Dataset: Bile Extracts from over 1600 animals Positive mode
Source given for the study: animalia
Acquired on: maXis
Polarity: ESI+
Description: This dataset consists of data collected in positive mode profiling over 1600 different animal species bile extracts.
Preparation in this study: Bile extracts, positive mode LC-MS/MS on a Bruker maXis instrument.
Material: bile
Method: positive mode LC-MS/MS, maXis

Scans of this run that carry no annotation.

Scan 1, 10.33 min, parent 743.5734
111.048[3]
135.000[9]
158.939[3]
158.969[3]
200.890[2]
200.951[24]
226.942[13]
270.937[4]
270.963[8]
280.896[3]
282.984[3]
336.929[4]
377.225[3]
469.985[3]
609.511[3]
678.571[2]
678.609[3]
684.430[3]
741.382[3]
741.435[10]
741.480[14]
741.552[4]
743.578[100]

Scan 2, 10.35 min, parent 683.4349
134.997[1]
167.056[4]
171.066[1]
175.036[1]
200.959[1]
216.924[1]
221.086[1]
223.064[1]
226.950[4]
227.954[1]
239.099[5]
240.097[1]
241.095[1]
295.102[2]
301.294[2]
313.017[1]
342.867[1]
355.033[2]
355.074[3]
358.984[1]
359.025[2]
359.999[1]
360.029[3]
361.027[1]
429.092[4]
430.084[1]
489.068[1]
495.263[2]
540.611[1]
544.262[2]
560.379[1]
617.492[1]
680.603[2]
683.433[100]

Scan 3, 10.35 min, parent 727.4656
158.946[3]
158.962[4]
165.034[2]
171.032[2]
188.061[2]
200.956[2]
216.920[4]
218.918[4]
225.057[2]
226.955[5]
227.960[3]
270.978[2]
294.939[3]
311.293[4]
312.278[2]
320.962[2]
352.912[2]
354.890[2]
378.932[2]
427.139[2]
588.532[2]
590.538[3]
591.475[2]
641.344[2]
658.539[2]
658.595[2]
659.584[3]
685.429[44]
686.443[15]
687.256[2]
687.461[3]
703.455[3]
725.360[2]
725.430[2]
725.547[6]
727.464[100]

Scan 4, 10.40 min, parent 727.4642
158.958[4]
176.064[3]
184.887[3]
200.957[2]
216.920[3]
218.934[2]
226.952[8]
282.805[2]
320.950[3]
336.917[2]
574.356[2]
589.535[2]
595.387[3]
658.576[4]
685.325[6]
685.438[37]
686.366[3]
686.446[11]
687.430[4]
725.449[2]
725.584[2]
727.459[100]

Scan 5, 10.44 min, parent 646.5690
158.993[6]
226.949[10]
238.943[5]
252.269[7]
264.270[25]
282.280[6]
284.924[6]
374.296[6]
646.566[100]

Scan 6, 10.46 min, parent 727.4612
109.100[2]
127.036[3]
158.963[5]
226.907[2]
226.954[10]
252.976[2]
385.074[2]
416.973[2]
589.534[4]
658.587[4]
659.553[3]
685.310[3]
685.437[37]
686.451[17]
687.448[7]
724.613[3]
725.454[3]
727.461[100]

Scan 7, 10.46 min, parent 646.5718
158.963[6]
159.976[3]
203.024[4]
226.931[3]
264.266[16]
511.029[4]
533.149[4]
576.522[3]
642.522[3]
646.576[100]

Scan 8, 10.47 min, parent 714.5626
226.953[9]
646.564[100]
647.580[48]
648.587[15]

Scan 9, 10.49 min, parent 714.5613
646.573[100]
647.493[7]
647.572[42]
648.591[15]
668.566[4]

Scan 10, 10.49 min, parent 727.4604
170.989[2]
190.045[3]
199.064[3]
200.955[4]
216.901[3]
218.906[2]
226.912[2]
226.948[12]
270.965[3]
324.883[4]
329.239[3]
544.140[3]
590.520[3]
685.433[32]
686.340[5]
686.444[8]
686.497[3]
725.427[2]
725.578[4]
727.462[100]

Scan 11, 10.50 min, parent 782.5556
226.951[14]
646.577[100]
647.471[4]
647.581[67]
648.582[13]

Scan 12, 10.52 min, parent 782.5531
158.962[6]
200.951[9]
226.956[8]
646.349[4]
646.479[6]
646.572[100]
647.578[49]
648.578[13]
649.579[4]

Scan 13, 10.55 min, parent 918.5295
158.966[33]
216.925[6]
226.864[4]
226.953[100]
294.939[11]
616.561[4]
646.571[6]
647.569[6]
648.579[4]
916.204[5]

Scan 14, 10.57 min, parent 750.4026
176.071[4]
226.952[5]
270.978[6]
544.235[5]
616.553[58]
617.562[22]
678.603[7]
683.430[14]
684.424[9]
685.436[6]
693.376[5]
709.277[8]
709.372[100]
710.169[5]
710.387[45]
711.229[5]
711.277[4]
711.378[56]
712.380[12]
713.398[4]
750.411[7]

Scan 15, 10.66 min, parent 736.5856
158.961[24]
226.950[65]
228.953[7]
256.887[5]
288.073[5]
294.926[5]
324.926[6]
329.207[6]
333.010[4]
668.441[7]
668.588[100]
669.401[6]
669.437[7]
669.596[41]
670.537[8]
670.607[13]
672.594[12]

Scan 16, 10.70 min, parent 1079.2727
158.965[5]
226.952[38]
270.962[5]
294.935[16]
352.906[6]
356.057[6]
357.074[4]
358.064[4]
361.038[4]
362.833[4]
362.916[9]
371.101[4]
372.098[6]
382.987[4]
430.911[12]
498.897[5]
499.900[4]
1076.869[5]
1076.997[5]
1077.084[10]
1077.266[94]
1079.263[100]

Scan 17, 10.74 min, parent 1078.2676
110.034[2]
158.962[2]
200.946[2]
223.053[2]
226.950[25]
270.980[4]
294.939[3]
297.081[2]
299.053[6]
355.072[10]
356.009[2]
356.055[4]
357.062[4]
359.027[3]
360.042[2]
362.926[7]
363.917[2]
371.092[6]
372.094[5]
373.086[7]
374.070[4]
374.099[4]
375.078[3]
417.021[3]
420.872[3]
429.000[2]
429.068[4]
429.091[4]
430.092[3]
430.911[6]
431.067[3]
445.127[3]
488.879[2]
641.147[2]
736.799[3]
1078.267[100]

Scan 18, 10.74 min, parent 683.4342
134.995[2]
158.965[3]
167.059[2]
216.931[2]
226.961[2]
283.021[2]
343.228[2]
430.911[2]
479.025[1]
544.264[2]
616.568[10]
617.569[4]
619.493[1]
619.544[2]
680.071[1]
680.423[1]
681.104[1]
681.248[1]
683.437[100]

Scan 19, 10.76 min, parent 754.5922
200.945[5]
226.950[5]
616.567[6]
617.570[5]
619.508[8]
619.538[7]
620.516[5]
686.606[100]
687.602[39]
688.610[14]

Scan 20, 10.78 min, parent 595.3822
158.963[3]
171.058[2]
191.064[1]
199.076[2]
226.948[4]
232.093[1]
252.223[1]
254.981[2]
264.261[4]
265.273[1]
282.274[2]
284.265[1]
312.280[1]
323.145[1]
509.290[1]
517.548[1]
593.363[2]
595.383[100]

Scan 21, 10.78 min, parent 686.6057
616.565[4]
617.534[3]
619.535[5]
620.528[5]
683.323[6]
683.439[56]
684.441[39]
686.607[100]

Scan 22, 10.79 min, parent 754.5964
619.523[6]
686.607[100]
687.529[7]
687.607[46]
688.611[14]

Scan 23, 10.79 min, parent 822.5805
158.967[5]
226.952[8]
686.426[4]
686.605[100]
687.610[70]
688.538[4]
688.610[19]

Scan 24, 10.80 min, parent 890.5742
158.963[70]
226.951[100]
227.955[6]
686.497[5]
686.595[18]
687.563[7]
687.607[12]
688.630[4]

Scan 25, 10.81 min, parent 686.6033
616.549[2]
619.530[8]
620.509[3]
683.299[2]
683.434[38]
684.314[3]
684.438[36]
686.603[100]

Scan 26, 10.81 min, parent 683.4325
216.918[1]
287.010[1]
355.070[1]
551.339[1]
616.557[3]
617.509[1]
617.548[1]
618.555[1]
619.535[4]
680.454[1]
680.534[1]
683.432[100]

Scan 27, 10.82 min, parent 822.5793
686.604[100]
687.603[43]
688.610[11]

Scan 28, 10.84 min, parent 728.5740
660.585[100]
661.587[39]
662.593[12]
685.429[4]

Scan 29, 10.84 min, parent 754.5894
686.599[100]
687.604[43]
688.607[13]

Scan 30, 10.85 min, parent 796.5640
660.586[100]
661.587[48]
662.597[13]
